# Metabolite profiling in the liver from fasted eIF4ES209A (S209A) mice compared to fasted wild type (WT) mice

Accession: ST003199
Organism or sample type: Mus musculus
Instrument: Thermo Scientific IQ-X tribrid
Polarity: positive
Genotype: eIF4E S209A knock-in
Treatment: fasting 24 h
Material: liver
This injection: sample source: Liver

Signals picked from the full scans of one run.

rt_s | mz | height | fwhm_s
826 | 160.908 | 4.2e4 | 13
826 | 144.932 | 3.6e4 | 11
838 | 870.641 | 3.2e4 | 13
839 | 98.071 | 2.6e5 | 5
841 | 207.124 | 1.1e5 | 148
841 | 103.956 | 3.8e4 | 88
841 | 189.114 | 3.7e4 | 137
841 | 233.915 | 3.5e4 | 65
842 | 88.112 | 7.6e4 | 219
842 | 421.174 | 6.5e4 | 60
842 | 353.220 | 2.6e4 | 147
844 | 370.247 | 2.9e4 | 81
844 | 839.547 | 2.8e4 | 21
844 | 870.490 | 2.7e4 | 13
844 | 289.177 | 2.4e4 | 80
847 | 146.980 | 2.7e5 | 118
847 | 160.097 | 7.8e4 | 219
847 | 121.966 | 7.6e4 | 117
847 | 228.232 | 5.8e4 | 229
847 | 156.077 | 5.4e4 | 121
847 | 123.964 | 3.7e4 | 96
847 | 312.193 | 3.0e4 | 121
849 | 130.086 | 5.5e4 | 245
849 | 185.627 | 5.2e4 | 132
849 | 714.811 | 4.3e4 | 26
850 | 235.913 | 2.9e4 | 51
850 | 224.151 | 2.5e4 | 92
850 | 870.382 | 2.5e4 | 19
852 | 165.114 | 1.3e5 | 175
853 | 226.144 | 7.9e4 | 202
853 | 114.091 | 6.7e4 | 227
853 | 127.050 | 6.3e4 | 218
853 | 198.209 | 4.4e4 | 60
853 | 169.097 | 3.5e4 | 245
853 | 168.066 | 3.3e4 | 183
853 | 202.918 | 3.1e4 | 38
853 | 356.857 | 3.0e4 | 21
853 | 242.911 | 2.7e4 | 52
853 | 145.986 | 2.7e4 | 123
853 | 870.424 | 2.4e4 | 11
